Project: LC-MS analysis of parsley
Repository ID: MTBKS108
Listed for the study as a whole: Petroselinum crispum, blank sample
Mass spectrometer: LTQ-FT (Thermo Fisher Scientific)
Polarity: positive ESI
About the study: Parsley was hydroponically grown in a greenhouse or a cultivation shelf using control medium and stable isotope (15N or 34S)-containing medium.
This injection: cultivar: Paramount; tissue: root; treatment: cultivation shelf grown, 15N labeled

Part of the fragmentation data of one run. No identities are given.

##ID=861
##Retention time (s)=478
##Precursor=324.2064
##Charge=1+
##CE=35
peak_mz	Intensity
212.134	4
213.161	2
268.206	85
269.210	100
307.006	3

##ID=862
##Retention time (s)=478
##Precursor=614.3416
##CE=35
peak_mz	Intensity
375.081	10
470.426	20
488.688	5
534.905	5
540.859	14
568.284	27
579.157	20
595.996	100
601.225	18
604.702	18
606.089	12
608.817	19

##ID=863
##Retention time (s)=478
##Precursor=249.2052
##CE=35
peak_mz	Intensity
100.931	10
114.913	25
117.025	9
173.050	100
175.005	10
193.107	5
203.136	5
204.874	3
207.942	4
220.764	6
231.118	16

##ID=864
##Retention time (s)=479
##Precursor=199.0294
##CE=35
peak_mz	Intensity
67.001	8
68.959	25
71.994	10
79.046	11
81.007	27
82.979	40
83.949	8
86.113	9
92.963	22
95.004	19
96.980	46
100.072	19
107.028	29
110.999	25
114.098	21
121.063	28
125.102	13
128.026	12
135.044	7
157.978	100
180.075	10
181.095	13

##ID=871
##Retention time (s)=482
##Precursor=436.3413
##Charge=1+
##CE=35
peak_mz	Intensity
149.041	4
391.193	100
395.014	2
418.011	4

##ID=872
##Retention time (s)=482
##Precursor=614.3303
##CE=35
peak_mz	Intensity
465.812	40
521.265	17
528.279	51
549.184	38
568.984	59
573.042	41
581.013	22
591.622	41
595.841	100
602.801	20
606.776	78
609.042	78

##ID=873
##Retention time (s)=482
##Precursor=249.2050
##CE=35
peak_mz	Intensity
100.955	4
115.088	26
117.013	10
172.977	100
175.012	15
177.064	2
193.166	4
203.118	12
205.107	4
207.958	12
213.026	3
220.949	9
231.130	21

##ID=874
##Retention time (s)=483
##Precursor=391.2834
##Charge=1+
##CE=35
peak_mz	Intensity
148.992	100
149.978	43
167.010	23
168.103	20
261.780	12
279.212	14
280.208	41
286.006	4
289.200	5
290.294	11
291.869	4
303.055	5
347.130	13
348.115	19
348.928	6
350.900	25
354.119	3
363.760	10
369.298	6
373.870	11
375.094	14
378.075	10

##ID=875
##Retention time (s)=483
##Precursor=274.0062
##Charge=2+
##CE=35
peak_mz	Intensity
162.932	6
166.456	15
168.915	6
172.774	16
173.440	6
178.200	10
184.518	20
215.159	31
217.237	10
219.217	10
228.244	12
229.338	14
230.113	29
231.114	21
232.887	100
237.369	13
245.258	7
251.173	22
253.541	16
255.481	74
256.160	51
258.753	8

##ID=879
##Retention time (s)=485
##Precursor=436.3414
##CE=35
peak_mz	Intensity
149.135	3
260.131	3
278.709	3
391.025	100
417.857	2

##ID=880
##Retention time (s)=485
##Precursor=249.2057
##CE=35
peak_mz	Intensity
100.958	6
116.911	11
133.102	2
173.065	100
174.986	11
193.041	10
203.193	8
207.008	7
207.995	5
208.964	2
220.924	9
231.054	17

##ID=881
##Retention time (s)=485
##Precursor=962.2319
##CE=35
peak_mz	Intensity
932.066	100

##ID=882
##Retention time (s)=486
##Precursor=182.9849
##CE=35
peak_mz	Intensity
141.886	100
165.067	3

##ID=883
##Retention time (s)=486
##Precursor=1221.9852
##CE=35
peak_mz	Intensity
554.258	3
654.065	3
666.368	3
728.200	3
766.090	5
777.710	5
778.356	18
846.332	3
858.351	3
866.287	3
878.080	20
879.115	5
890.232	24
958.297	3
970.582	3
978.220	24
990.116	43
991.461	6
1090.153	100
1091.239	19
1108.114	3

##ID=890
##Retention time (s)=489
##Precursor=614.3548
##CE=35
peak_mz	Intensity
320.247	17
441.722	61
457.109	73
472.906	27
519.597	22
521.163	41
558.765	24
560.072	34
567.681	24
568.344	53
570.086	48
571.209	29
572.065	22
573.004	52
580.444	18
595.730	71
597.222	62
600.757	63
605.339	100

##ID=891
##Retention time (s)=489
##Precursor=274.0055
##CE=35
peak_mz	Intensity
111.038	9
134.966	8
147.040	16
148.066	6
153.933	6
160.966	7
166.042	6
173.172	8
199.138	11
201.202	7
212.228	6
214.993	17
217.000	19
226.135	14
228.015	10
230.265	7
232.949	100
246.194	19
250.768	15
253.111	11
256.202	56
257.175	7

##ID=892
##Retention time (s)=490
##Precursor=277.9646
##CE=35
peak_mz	Intensity
163.214	5
173.991	3
177.185	3
199.167	2
203.032	3
207.170	3
217.264	4
231.260	10
235.203	100
237.079	38
248.950	5
249.976	12
255.114	3
259.298	9
260.007	11
262.723	2
265.742	3

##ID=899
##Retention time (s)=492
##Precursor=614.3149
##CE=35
peak_mz	Intensity
353.211	8
354.830	8
501.608	13
532.038	7
544.697	36
549.776	10
550.433	12
551.895	6
554.371	7
555.004	33
559.975	27
572.607	47
578.308	26
579.058	16
587.952	13
590.309	11
595.578	34
597.006	6
606.209	100

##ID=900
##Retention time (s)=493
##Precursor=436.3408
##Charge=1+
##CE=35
peak_mz	Intensity
148.857	5
149.971	3
260.327	6
372.221	5
375.051	2
378.087	7
391.151	38
392.127	100
395.853	9
409.250	3
418.699	5
419.327	6

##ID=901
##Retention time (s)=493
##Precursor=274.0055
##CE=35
peak_mz	Intensity
91.058	7
106.973	3
123.942	5
167.028	6
200.075	8
213.247	10
214.963	10
215.747	6
227.253	15
228.198	27
228.951	6
231.199	19
232.077	25
233.135	100
236.857	8
238.001	10
246.997	6
248.950	6
250.807	28
255.100	55
256.003	44
256.778	9

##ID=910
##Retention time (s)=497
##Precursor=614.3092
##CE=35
peak_mz	Intensity
282.949	11
301.221	16
309.282	7
357.353	11
387.888	11
453.483	29
468.445	29
509.412	7
515.709	9
523.039	14
568.062	43
572.600	23
579.495	6
585.883	12
595.900	9
596.553	48
599.588	100
605.607	11

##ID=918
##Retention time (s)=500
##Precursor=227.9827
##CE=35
peak_mz	Intensity
186.907	100

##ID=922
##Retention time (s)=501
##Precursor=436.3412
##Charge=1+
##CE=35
peak_mz	Intensity
177.156	3
279.313	2
280.017	4
292.165	4
297.891	3
329.059	6
345.127	4
366.763	3
378.340	6
381.244	3
383.355	12
391.158	65
392.060	100
392.773	2
396.056	14
418.926	6
424.026	5
427.782	8

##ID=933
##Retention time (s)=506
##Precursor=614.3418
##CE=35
peak_mz	Intensity
226.126	100
243.215	29
441.286	78
469.004	42
508.003	31
536.372	36
542.185	21
550.308	88
569.740	18
572.793	48
573.680	66
579.076	67
585.233	83
593.848	59
595.060	20
595.904	37
599.232	64
604.722	40

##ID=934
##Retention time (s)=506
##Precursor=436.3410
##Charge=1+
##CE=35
peak_mz	Intensity
260.886	5
283.106	3
291.196	2
315.206	4
356.712	6
358.833	3
391.046	43
392.119	100
395.807	4
409.436	5
410.941	4
416.391	5
419.002	6
419.788	2

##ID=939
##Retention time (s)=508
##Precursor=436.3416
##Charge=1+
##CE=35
peak_mz	Intensity
148.939	5
391.085	100
395.118	2
413.032	3

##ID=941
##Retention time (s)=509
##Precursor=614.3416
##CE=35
peak_mz	Intensity
355.439	22
371.265	25
488.820	32
526.847	15
534.807	11
556.509	35
569.359	43
572.742	67
577.953	23
590.496	9
593.604	41
595.400	19
596.015	38
597.132	100
599.333	11
604.959	44

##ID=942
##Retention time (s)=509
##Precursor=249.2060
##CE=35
peak_mz	Intensity
100.975	3
114.932	24
116.981	10
173.030	100
175.072	14
192.984	8
203.047	8
208.081	3
208.910	2
220.862	8
230.994	20

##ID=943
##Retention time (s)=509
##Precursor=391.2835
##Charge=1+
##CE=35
peak_mz	Intensity
149.046	100
149.940	53
166.975	23
168.124	22
259.838	4
280.026	16
286.167	8
302.193	5
311.181	3
333.186	8
339.345	4
344.080	2
351.432	10
362.978	3
371.323	3
373.906	12
374.746	9
377.162	5
379.027	10
382.995	7

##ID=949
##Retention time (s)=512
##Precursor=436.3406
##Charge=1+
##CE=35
peak_mz	Intensity
148.999	4
390.428	7
391.049	100
394.999	3

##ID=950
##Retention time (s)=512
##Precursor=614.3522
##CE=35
peak_mz	Intensity
265.326	7
311.252	28
330.074	19
470.038	17
514.169	17
549.379	13
551.531	15
555.275	20
567.715	15
568.372	10
570.197	24
578.311	30
588.104	100
589.819	8
593.485	62
595.954	37
597.375	32
600.845	53

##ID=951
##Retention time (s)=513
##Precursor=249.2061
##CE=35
peak_mz	Intensity
101.111	4
114.861	37
116.924	12
136.861	2
173.015	100
174.978	7
191.200	2
193.079	6
203.047	16
205.022	4
207.089	5
207.923	9
220.978	8
231.041	23

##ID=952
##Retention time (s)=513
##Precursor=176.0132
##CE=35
peak_mz	Intensity
118.912	3
120.114	4
120.864	3
129.950	14
134.909	62
137.063	4
148.004	7
148.949	4
150.088	2
152.943	4
158.010	100

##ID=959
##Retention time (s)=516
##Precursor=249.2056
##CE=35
peak_mz	Intensity
97.099	2
100.901	7
114.904	47
117.055	16
161.173	3
173.030	100
175.010	13
187.151	3
191.048	4
193.057	4
203.078	14
205.161	3
207.950	7
221.134	9
226.906	2
231.058	19

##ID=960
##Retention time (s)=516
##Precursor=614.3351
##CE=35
peak_mz	Intensity
321.829	28
397.248	41
481.991	65
502.157	87
514.181	30
545.825	62
550.705	50
564.044	28
567.725	19
569.035	27
570.698	47
572.778	47
574.917	50
578.125	47
579.033	39
596.204	99
596.863	100

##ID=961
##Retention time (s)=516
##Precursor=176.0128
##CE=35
peak_mz	Intensity
130.016	16
135.002	53
136.948	5
148.133	6
152.880	5
157.986	100
161.178	3

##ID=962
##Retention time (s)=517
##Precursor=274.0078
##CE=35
peak_mz	Intensity
118.890	6
145.054	7
149.177	5
174.021	13
184.134	18
185.997	16
203.123	8
214.923	12
216.253	6
217.164	17
227.782	28
230.002	25
231.050	6
232.903	100
239.064	5
245.978	19
251.019	15
253.306	10
255.255	54
256.111	97
256.929	10
265.036	13

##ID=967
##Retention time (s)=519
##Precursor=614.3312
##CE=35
peak_mz	Intensity
262.783	8
469.881	17
551.088	18
553.825	8
568.408	9
570.201	100
572.675	20
584.622	21
593.913	12
595.756	30
597.122	34

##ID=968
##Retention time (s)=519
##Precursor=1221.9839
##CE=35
peak_mz	Intensity
430.236	4
455.131	2
553.907	2
653.055	2
666.089	8
734.208	2
754.273	3
766.248	3
778.025	5
858.238	5
866.122	2
876.407	3
878.050	16
890.078	17
958.080	3
978.160	28
979.273	3
990.145	55
991.023	5
1090.126	100
1091.253	3
1108.287	3

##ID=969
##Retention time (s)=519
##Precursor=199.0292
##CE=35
peak_mz	Intensity
68.955	24
72.062	10
78.987	13
81.108	23
83.064	49
84.076	7
86.059	7
93.029	23
95.085	22
96.946	46
100.078	17
107.025	29
109.084	10
111.074	24
114.078	16
121.073	27
128.139	14
156.061	7
157.166	7
158.056	100
163.025	12
181.111	11

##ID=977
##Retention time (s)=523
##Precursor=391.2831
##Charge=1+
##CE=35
peak_mz	Intensity
148.993	100
150.037	38
167.072	9
168.050	6
195.182	3
261.051	9
279.177	6
280.129	23
288.311	2
303.056	10
321.044	6
328.309	4
329.195	2
334.110	3
346.070	9
347.328	7
351.693	3
368.976	2
371.342	5
373.972	20
383.008	6

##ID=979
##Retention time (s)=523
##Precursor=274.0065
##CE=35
peak_mz	Intensity
111.130	8
132.976	5
146.152	5
159.035	5
160.025	5
172.979	10
189.054	6
190.158	5
200.841	7
215.102	10
219.012	9
227.746	9
229.255	9
231.200	6
232.051	12
232.956	100
238.044	9
245.937	22
252.893	5
255.203	40
256.026	49
258.003	5

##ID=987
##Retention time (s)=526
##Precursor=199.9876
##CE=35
peak_mz	Intensity
158.923	100
181.986	2

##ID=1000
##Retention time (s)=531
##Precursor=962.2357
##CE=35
peak_mz	Intensity
719.113	28
907.796	28
918.003	73
926.193	56
933.643	22
938.703	100
942.968	61

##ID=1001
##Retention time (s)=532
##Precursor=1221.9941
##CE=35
peak_mz	Intensity
555.284	2
665.619	2
667.135	2
766.145	7
767.186	3
778.220	9
866.281	9
878.056	12
879.385	2
890.157	13
978.136	18
979.384	8
990.127	43
1070.181	5
1090.089	100
1091.150	7

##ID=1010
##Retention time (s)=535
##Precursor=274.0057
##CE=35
peak_mz	Intensity
112.853	5
121.102	4
130.016	3
147.123	10
167.203	12
171.049	4
172.927	5
177.185	11
202.985	3
210.935	21
213.041	5
214.120	6
215.053	7
216.151	10
218.133	20
227.180	8
227.986	20
233.000	100
244.036	16
245.132	20
245.959	11
256.164	49

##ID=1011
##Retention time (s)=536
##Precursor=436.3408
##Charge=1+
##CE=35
peak_mz	Intensity
149.009	4
279.294	3
378.947	2
391.059	14
392.100	100
395.969	9
407.236	2
414.925	4
426.311	3

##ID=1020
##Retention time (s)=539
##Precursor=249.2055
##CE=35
peak_mz	Intensity
100.911	10
109.018	2
115.133	34
116.883	9
165.078	3
171.988	4
173.222	100
175.075	9
176.131	3
193.117	3
203.118	9
207.942	10
208.813	2
221.064	4
231.124	19

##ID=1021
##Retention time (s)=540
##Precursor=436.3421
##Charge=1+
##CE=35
peak_mz	Intensity
148.964	4
192.904	2
275.125	3
303.154	2
378.304	2
391.233	24
392.122	100
393.268	3
395.723	7
396.350	3
404.000	3
408.017	3
413.883	2
419.155	6
428.218	3

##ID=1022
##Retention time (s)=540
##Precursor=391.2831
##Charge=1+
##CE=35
peak_mz	Intensity
140.027	2
149.061	100
150.116	34
166.945	16
167.969	13
227.198	4
279.222	26
280.032	19
293.039	2
302.848	6
334.070	5
337.708	3
348.008	3
351.172	8
373.827	5
374.970	5
381.181	7
383.274	9

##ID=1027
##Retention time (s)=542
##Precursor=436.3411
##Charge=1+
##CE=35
peak_mz	Intensity
148.913	7
279.044	3
390.420	10
391.054	100
395.234	2

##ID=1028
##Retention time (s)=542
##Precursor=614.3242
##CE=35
peak_mz	Intensity
220.894	7
537.295	35
543.349	31
549.825	17
554.877	20
568.040	12
568.791	18
572.779	100
575.508	37
584.392	41
588.874	15
590.163	21
597.463	47
600.978	69
605.995	70

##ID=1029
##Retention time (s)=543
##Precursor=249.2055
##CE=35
peak_mz	Intensity
101.120	5
115.036	34
117.082	15
160.921	3
173.016	100
175.076	13
193.003	4
203.119	9
207.053	3
207.996	7
221.174	4
231.052	18

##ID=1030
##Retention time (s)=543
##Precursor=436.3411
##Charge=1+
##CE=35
peak_mz	Intensity
149.866	3
262.155	3
339.189	3
378.248	4
390.995	20
392.150	100
401.397	7
418.909	8

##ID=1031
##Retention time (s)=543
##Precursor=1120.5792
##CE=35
peak_mz	Intensity
890.243	67
990.283	68
1090.619	100

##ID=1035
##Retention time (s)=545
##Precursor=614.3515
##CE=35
peak_mz	Intensity
322.675	14
560.025	42
568.149	47
572.629	49
576.023	22
578.803	100
587.992	32
596.656	76
597.311	20
609.325	40

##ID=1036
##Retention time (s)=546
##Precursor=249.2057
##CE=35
peak_mz	Intensity
114.914	24
116.993	13
161.127	4
173.016	100
174.807	7
193.120	9
202.991	6
207.200	3
208.055	4
208.852	2
220.954	4
230.943	15

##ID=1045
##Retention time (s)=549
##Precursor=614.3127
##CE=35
peak_mz	Intensity
335.361	36
430.085	29
442.307	31
463.203	30
479.732	9
481.201	15
556.679	38
568.040	79
568.758	54
570.786	43
592.697	100
595.499	45
596.479	20
597.649	17

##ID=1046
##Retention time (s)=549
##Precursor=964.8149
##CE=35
peak_mz	Intensity
530.178	9
823.011	22
918.205	100
947.210	20

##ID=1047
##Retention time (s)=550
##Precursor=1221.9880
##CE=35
peak_mz	Intensity
646.124	4
654.122	6
746.167	3
766.187	2
778.183	7
857.399	2
866.127	2
878.283	11
879.419	6
890.224	19
970.317	4
978.063	26
990.223	36
1090.114	100
1091.115	4

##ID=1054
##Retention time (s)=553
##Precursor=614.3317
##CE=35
peak_mz	Intensity
314.775	12
318.981	45
457.204	25
460.374	23
535.071	19
568.068	64
569.967	33
592.946	80
595.575	100
597.307	35
604.032	30
606.000	30

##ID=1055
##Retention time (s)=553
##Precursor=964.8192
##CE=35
peak_mz	Intensity
890.753	26
921.282	100
938.337	57
956.882	87

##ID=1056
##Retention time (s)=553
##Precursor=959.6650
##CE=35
peak_mz	Intensity
831.927	43
844.601	79
858.533	39
936.453	59
951.105	53
957.101	100
